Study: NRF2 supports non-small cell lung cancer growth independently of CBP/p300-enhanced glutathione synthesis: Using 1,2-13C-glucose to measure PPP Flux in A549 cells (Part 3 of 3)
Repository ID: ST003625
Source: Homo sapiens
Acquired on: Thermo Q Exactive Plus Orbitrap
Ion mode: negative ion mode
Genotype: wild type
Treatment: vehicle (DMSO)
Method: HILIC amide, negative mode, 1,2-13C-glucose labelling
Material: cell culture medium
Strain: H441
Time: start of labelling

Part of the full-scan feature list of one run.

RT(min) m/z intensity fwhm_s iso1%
1.04 84.950 1.1e5 3 -
1.04 429.011 8.9e4 3 -
1.04 342.032 8.0e4 2 -
1.04 114.018 7.8e4 6 -
1.04 116.079 7.2e4 5 -
1.04 74.757 6.1e4 1 -
1.05 121.028 1.2e6 3 9
1.05 96.959 1.1e6 3 -
1.05 591.995 5.9e5 3 -
1.05 135.044 5.2e5 3 -
1.05 315.229 3.6e5 3 -
1.05 82.953 3.4e5 3 -
1.05 593.994 2.5e5 3 -
1.05 253.144 2.2e5 3 -
1.05 255.196 1.7e5 4 -
1.05 213.055 1.7e5 3 -
1.05 405.249 1.5e5 3 -
1.05 248.994 1.5e5 3 -
1.05 515.997 1.2e5 4 -
1.05 180.033 8.3e4 3 -
1.05 61.001 7.4e4 6 -
1.05 532.028 7.6e5 3 36
1.05 356.171 2.8e5 3 20
1.05 150.001 2.4e5 3 -
1.05 209.968 2.3e5 4 -
1.05 456.031 2.2e5 3 -
1.05 383.030 2.0e5 2 -
1.05 564.976 1.7e5 3 -
1.05 193.086 1.2e5 3 -
1.05 210.931 1.2e5 5 -
1.05 221.154 1.1e5 3 -
1.05 318.203 7.2e4 3 -
1.05 505.011 2.6e5 3 40
1.05 311.223 1.9e5 4 -
1.05 236.105 1.4e5 3 -
1.05 595.032 8.3e4 2 -
1.05 146.024 8.3e4 3 -
1.05 137.034 7.2e4 5 -
1.06 383.176 2.7e5 3 24
1.06 241.181 2.0e5 3 -
1.06 232.979 9.4e4 7 -
1.06 441.301 9.0e4 3 -
1.06 314.995 6.9e4 6 -
1.06 99.044 6.2e4 3 -
1.06 113.034 5.7e4 6 -
1.06 449.150 3.5e5 3 20
1.06 227.165 1.6e5 6 -
1.07 271.228 5.7e5 4 29
1.07 347.199 3.0e5 2 -
1.07 248.990 2.8e5 26 -
1.07 446.172 2.0e5 3 -
1.07 267.160 1.8e5 4 -
1.07 248.952 1.6e5 13 -
1.07 61.019 1.6e5 1 -
1.07 232.924 1.2e5 8 -
1.07 173.003 1.1e5 3 -
1.07 349.196 9.4e4 2 -
1.07 173.957 7.5e4 4 -
1.07 87.019 6.3e4 2 -
1.07 194.905 5.4e5 8 -
1.07 171.138 5.1e5 9 12
1.07 463.292 1.1e5 3 -
1.07 466.265 7.0e4 1 -
1.07 110.023 6.3e4 2 -
1.07 398.124 5.8e4 4 -
1.08 169.122 1.4e5 28 -
1.08 448.169 9.6e4 3 -
1.08 158.907 5.8e4 2 -
1.08 338.961 3.4e5 3 25
1.08 119.946 2.3e5 10 -
1.08 284.223 6.2e4 1 -
1.08 516.971 1.4e5 2 -
1.08 164.034 9.2e4 3 -
1.08 313.931 8.3e4 5 -
1.08 492.955 7.7e4 4 -
1.08 169.050 6.8e4 3 -
1.08 61.032 6.3e4 6 -
1.09 61.019 1.7e5 3 -
1.09 159.914 8.8e4 11 -
1.09 577.943 4.8e5 3 39
1.09 235.953 4.1e5 5 -
1.09 490.958 1.4e5 3 -
1.09 415.233 1.3e5 3 -
1.10 496.937 2.3e5 6 43
1.10 169.833 1.9e5 6 -
1.10 167.836 1.7e5 6 -
1.10 134.864 1.3e5 12 -
1.10 221.081 1.0e5 4 -
1.10 637.910 9.4e4 4 -
1.10 328.070 6.3e4 5 -
1.10 478.229 6.1e4 3 -
1.10 62.243 2.9e5 42 -
1.10 169.876 2.5e5 1 -
1.10 171.831 8.1e4 8 -
1.10 141.055 7.0e4 7 -
1.10 113.023 7.0e4 7 -
1.10 339.200 6.4e4 3 -
1.10 180.037 5.9e4 3 -
1.11 303.984 6.9e5 6 -
1.11 304.982 4.7e5 6 -
